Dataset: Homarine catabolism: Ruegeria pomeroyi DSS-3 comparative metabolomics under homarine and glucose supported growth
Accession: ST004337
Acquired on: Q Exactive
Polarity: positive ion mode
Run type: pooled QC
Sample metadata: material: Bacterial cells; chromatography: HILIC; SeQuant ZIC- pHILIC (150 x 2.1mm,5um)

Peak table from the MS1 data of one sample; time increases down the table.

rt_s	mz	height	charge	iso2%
534	289.1507	3.0e4	-	-
534	137.9839	1.9e4	-	-
534	266.1000	1.9e4	-	-
534	360.3234	1.7e4	-	-
535	125.0381	8.9e4	-	-
535	122.0066	4.4e4	-	-
535	162.0088	3.1e4	-	-
535	211.1694	2.4e4	-	-
535	63.0642	2.3e4	-	-
535	274.0570	1.9e4	-	-
536	144.9275	4.8e4	-	-
536	170.1004	4.1e4	-	-
536	278.9032	3.8e4	-	-
536	78.9563	2.7e4	-	-
536	360.1806	1.9e4	-	-
536	277.0955	1.7e4	-	-
536	199.1270	1.7e4	-	-
536	478.8647	1.6e4	-	-
537	283.1265	7.8e4	-	-
537	316.1883	5.3e4	-	-
537	400.8874	2.7e4	-	-
537	299.9429	1.8e4	-	-
537	137.1074	1.8e4	-	-
537	216.0666	1.8e4	-	-
537	186.9441	1.7e4	-	-
538	128.9537	1.7e5	-	-
538	250.0511	7.9e4	-	-
538	300.9767	2.5e4	-	-
538	87.0640	2.2e4	-	-
538	235.9130	2.0e4	-	-
538	97.9918	1.1e5	-	-
538	62.9825	5.8e4	-	-
538	145.9856	4.8e4	-	-
538	165.0709	3.0e4	-	-
538	278.9950	2.7e4	-	-
538	233.9149	1.9e4	-	-
539	125.1304	1.3e5	-	-
539	166.0645	1.1e5	-	-
539	261.1212	6.3e4	-	-
539	166.0724	4.8e4	-	-
539	275.0911	3.1e4	-	-
539	163.0329	2.6e4	-	-
539	120.0658	2.2e4	-	-
539	218.9365	2.2e4	-	-
539	182.0481	1.9e4	-	-
539	198.1126	1.7e4	-	-
540	203.1027	2.7e4	-	-
541	180.0445	9.8e4	-	-
541	317.1108	2.5e4	-	-
541	143.0485	2.0e4	-	-
542	94.0456	1.3e5	-	-
542	165.0673	9.4e4	-	-
542	130.0865	5.2e4	-	-
542	140.9591	3.1e4	-	-
542	120.0810	1.8e4	-	-
544	148.0970	5.4e4	-	-
544	292.0230	1.7e4	-	-
545	141.0510	8.9e4	1	-
545	351.9911	2.6e4	-	-
546	82.9456	7.3e4	-	-
546	292.0357	7.0e4	-	-
546	138.9066	2.6e4	-	-
547	96.9223	4.2e4	-	-
547	144.0631	2.6e4	-	-
547	215.8973	2.2e4	-	-
547	140.9036	1.6e4	-	-
548	128.0708	3.8e4	-	-
548	148.0345	2.1e4	-	-
548	123.0802	2.0e4	-	-
549	153.0903	1.0e5	-	-
549	305.1083	3.7e4	-	-
549	217.8943	2.3e4	-	-
550	349.9942	2.8e4	-	-
550	294.0325	2.7e4	-	-
550	228.2323	2.1e4	-	-
550	275.8529	1.8e4	-	-
550	720.9800	1.7e4	-	-
551	279.1592	2.7e4	-	-
551	327.0903	2.0e4	-	-
552	244.1180	4.9e4	-	-
552	226.1075	4.4e4	-	-
552	722.9774	1.9e4	-	-
553	200.9624	3.7e4	-	-
553	224.1282	2.8e4	-	-
553	111.0394	1.8e4	-	-
554	60.0674	3.1e4	-	-
554	203.0433	2.4e4	-	-
554	213.0938	2.1e4	-	-
554	345.0027	1.9e4	-	-
554	167.1068	1.7e4	-	-
555	60.0581	1.5e5	-	-
555	176.0919	3.0e4	-	-
556	141.0005	5.5e4	-	-
557	120.0957	2.4e4	-	-
558	156.0768	1.7e5	-	-
558	122.0715	1.7e5	-	-
558	129.0661	1.4e5	-	-
558	117.1138	1.4e5	-	-
558	127.0868	1.4e5	-	-
558	130.0613	1.2e5	-	-
